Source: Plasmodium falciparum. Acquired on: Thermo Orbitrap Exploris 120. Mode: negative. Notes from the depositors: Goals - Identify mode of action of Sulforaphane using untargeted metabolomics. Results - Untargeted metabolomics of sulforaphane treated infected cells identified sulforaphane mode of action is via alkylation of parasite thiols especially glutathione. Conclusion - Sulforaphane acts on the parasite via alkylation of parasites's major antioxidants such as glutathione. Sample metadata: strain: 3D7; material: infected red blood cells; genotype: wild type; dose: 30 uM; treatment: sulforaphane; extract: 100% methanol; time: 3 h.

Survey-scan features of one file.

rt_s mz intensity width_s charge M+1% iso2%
823 667.438 9.1e4 19 - - -
823 822.054 8.6e4 20 - - -
823 786.734 8.2e4 25 - - -
823 354.061 7.7e4 10 - - -
823 920.689 7.6e4 7 - - -
823 836.715 6.7e4 10 - - -
824 650.776 1.6e5 12 - - -
824 703.758 1.4e5 12 - - -
824 482.829 1.0e5 17 - - -
824 767.736 1.0e5 11 - - -
824 926.683 9.1e4 18 - - -
825 641.776 1.8e5 22 - - -
825 756.740 1.4e5 12 - - -
825 766.072 1.1e5 16 - - -
825 842.708 9.7e4 13 - - -
826 630.781 2.9e5 12 - - -
826 577.798 2.2e5 13 - - -
826 597.794 1.9e5 14 - - -
826 683.762 1.8e5 11 - - -
826 736.745 1.7e5 13 - - -
826 661.771 1.4e5 22 1 56 -
826 789.727 1.2e5 10 - - -
826 323.883 9.4e4 19 - - -
826 915.687 6.8e4 8 - - -
827 544.812 2.1e5 14 - - -
827 449.843 1.7e5 13 1 18 -
827 801.393 9.6e4 11 - - -
827 429.847 8.6e4 16 - - -
827 695.429 7.4e4 14 - - -
827 809.723 7.3e4 17 - - -
827 356.885 6.9e4 12 - - -
827 907.358 6.6e4 12 - - -
828 129.019 8.8e4 18 - - -
828 988.647 8.7e4 18 - - -
828 862.703 7.8e4 10 - - -
829 608.790 1.1e5 17 1 47 -
829 966.657 1.0e5 12 - - -
829 860.693 9.5e4 12 - - -
829 458.826 8.8e4 13 - - -
829 422.087 8.4e4 11 - - -
829 948.673 7.8e4 12 - - -
830 376.865 1.9e5 18 - - -
830 670.755 1.2e5 17 - - -
830 173.009 1.2e5 12 - - -
831 569.265 5.8e5 3 1 33 -
831 272.883 5.0e5 5 - - -
831 117.929 4.4e5 6 - - -
831 385.865 2.9e5 12 - - -
831 192.911 2.7e5 6 - - -
831 143.916 1.8e5 5 - - -
831 118.918 1.8e5 4 - - -
831 438.847 1.2e5 15 - - -
831 375.869 8.1e4 15 - - -
831 447.831 7.3e4 11 - - -
831 553.795 7.2e4 9 - - -
832 418.851 2.7e5 12 - - -
832 471.833 2.2e5 14 - - -
832 524.816 1.1e5 13 - - -
832 754.729 8.5e4 11 - - -
832 620.784 7.4e4 13 - - -
832 606.778 7.2e4 14 - - -
832 352.879 6.8e4 14 - - -
832 628.771 6.6e4 14 - - -
833 542.799 2.3e5 12 - - -
833 648.763 1.7e5 8 - - -
833 332.883 1.7e5 12 - - -
833 476.827 1.7e5 13 - - -
833 408.855 1.4e5 12 - - -
833 312.887 1.4e5 12 - - -
833 595.782 7.1e4 10 - - -
834 291.200 3.1e5 51 - - -
834 305.216 1.4e5 44 - - -
834 88.040 1.1e5 301 - - -
834 355.872 9.6e4 14 - - -
834 562.797 9.6e4 13 - - -
834 638.767 7.4e4 9 - - -
834 509.813 7.3e4 6 - - -
834 277.184 4.8e5 51 - - -
834 436.835 3.9e5 11 - - -
834 370.863 3.2e5 11 - - -
834 224.906 3.0e5 10 - - -
834 330.871 3.0e5 8 - - -
834 365.869 2.0e5 15 - - -
834 403.849 8.8e4 7 - - -
834 489.817 7.5e4 7 - - -
834 341.866 6.9e4 10 - - -
834 414.845 6.8e4 10 - - -
835 264.899 3.1e5 9 - - -
835 118.942 1.7e5 11 - - -
835 426.838 1.1e5 7 - - -
835 479.820 7.3e4 9 - - -
835 497.804 6.7e4 5 - - -
836 158.934 1.4e5 10 - - -
836 406.830 7.2e4 8 - - -
837 172.958 3.4e5 32 - - -
837 88.988 1.2e5 19 - - -
837 393.852 8.4e4 11 - - -
837 260.873 8.2e4 6 - - -
837 558.772 7.5e4 9 - - -
837 492.801 7.1e4 7 - - -
838 569.265 4.2e5 4 1 35 -
838 416.842 3.2e5 9 - - -
838 195.906 2.2e5 4 - - -
838 456.834 1.7e5 11 - - -
838 522.806 1.3e5 11 - - -
839 350.870 2.9e5 11 - - -
839 452.809 1.4e5 10 - - -
839 346.844 1.1e5 9 - - -
839 386.837 1.1e5 9 - - -
840 96.970 4.7e5 49 - - -
840 278.188 7.0e4 55 - - -
841 244.906 5.0e5 9 - - -
841 310.878 3.5e5 11 - - -
841 280.873 1.3e5 8 - - -
841 468.783 7.9e4 6 - - -
842 432.816 2.2e5 8 - - -
842 240.880 1.3e5 10 - - -
842 729.521 1.2e5 15 1 40 -
842 472.809 1.1e5 7 - - -
842 741.500 1.1e5 78 1 31 -
842 174.908 6.8e4 9 - - -
843 489.303 4.7e5 21 1 29 5
843 488.309 3.9e5 20 1 10 36
843 366.844 2.4e5 7 - - -
843 240.890 8.6e4 9 - - -
844 204.913 4.3e5 10 - - -
844 326.851 3.7e5 7 - - -
844 178.934 1.6e5 9 - - -
844 488.783 1.0e5 7 - - -
844 554.754 8.8e4 7 - - -
844 570.728 7.5e4 7 - - -
844 134.017 6.7e4 20 - - -
845 260.880 5.5e5 10 - - -
845 569.265 4.4e5 6 - - -
845 116.928 3.6e5 3 - - -
845 448.790 2.3e5 6 - - -
846 382.818 2.6e5 8 - - -
846 262.878 7.0e4 10 - - -
846 464.764 2.4e5 8 - - -
846 399.250 1.1e5 66 - - -
846 256.864 7.8e4 8 - - -
847 398.792 2.5e5 9 - - -
847 344.823 7.6e4 9 - - -
847 482.736 7.4e4 9 - - -
848 220.887 7.5e5 14 - - -
848 276.854 6.2e5 14 - - -
848 342.825 4.1e5 8 - - -
848 480.738 2.2e5 9 - - -
848 278.852 1.2e5 16 - - -
848 320.843 8.9e4 14 - - -
848 520.730 8.7e4 7 - - -
848 580.694 8.4e4 9 - - -
848 602.676 7.8e4 7 - - -
848 536.705 7.2e4 9 - - -
848 564.720 6.5e4 6 - - -
849 138.941 3.7e5 12 - - -
849 118.918 2.6e5 5 - - -
849 182.931 1.6e5 13 - - -
849 586.702 1.0e5 7 - - -
849 156.952 9.9e4 12 - - -
849 222.885 9.6e4 18 - - -
849 143.916 9.5e4 5 - - -
849 200.942 7.3e4 15 - - -
849 466.762 6.9e4 7 - - -
851 358.799 5.2e5 13 1 5 26
851 414.766 3.1e5 14 - - -
851 498.710 1.2e5 11 - - -
851 416.764 1.2e5 18 - - -
851 618.650 8.8e4 8 - - -
851 552.678 7.8e4 17 - - -
851 658.669 6.8e4 14 - - -
852 496.712 3.1e5 13 - - -
852 458.756 1.1e5 17 - - -
853 596.668 1.6e5 11 - - -
854 634.624 1.1e5 18 - - -
854 713.474 1.0e5 77 - - -
854 451.308 7.4e4 67 - - -
855 636.622 7.1e4 15 - - -
856 558.712 6.5e4 14 - - -
857 121.041 1.8e5 78 - - -
857 696.623 8.1e4 19 - - -
857 598.666 7.3e4 11 - - -
857 734.580 7.0e4 16 - - -
858 635.655 7.0e4 11 - - -
860 752.552 1.4e5 27 - - -
860 526.706 6.8e4 22 - - -
862 814.553 1.4e5 20 1 34 -
862 790.508 8.8e4 28 - - -
863 612.642 4.2e5 31 - - -
863 237.864 1.6e5 24 - - -
863 788.510 1.1e5 28 - - -
863 516.681 9.0e4 26 - - -
863 926.421 8.6e4 25 - - -
863 928.420 7.9e4 26 - - -
863 117.963 7.5e4 25 - - -
863 616.638 7.5e4 30 - - -
864 438.771 2.3e5 32 - - -
864 538.728 1.4e5 28 - - -
864 524.708 1.1e5 21 - - -
864 774.598 1.1e5 20 - - -
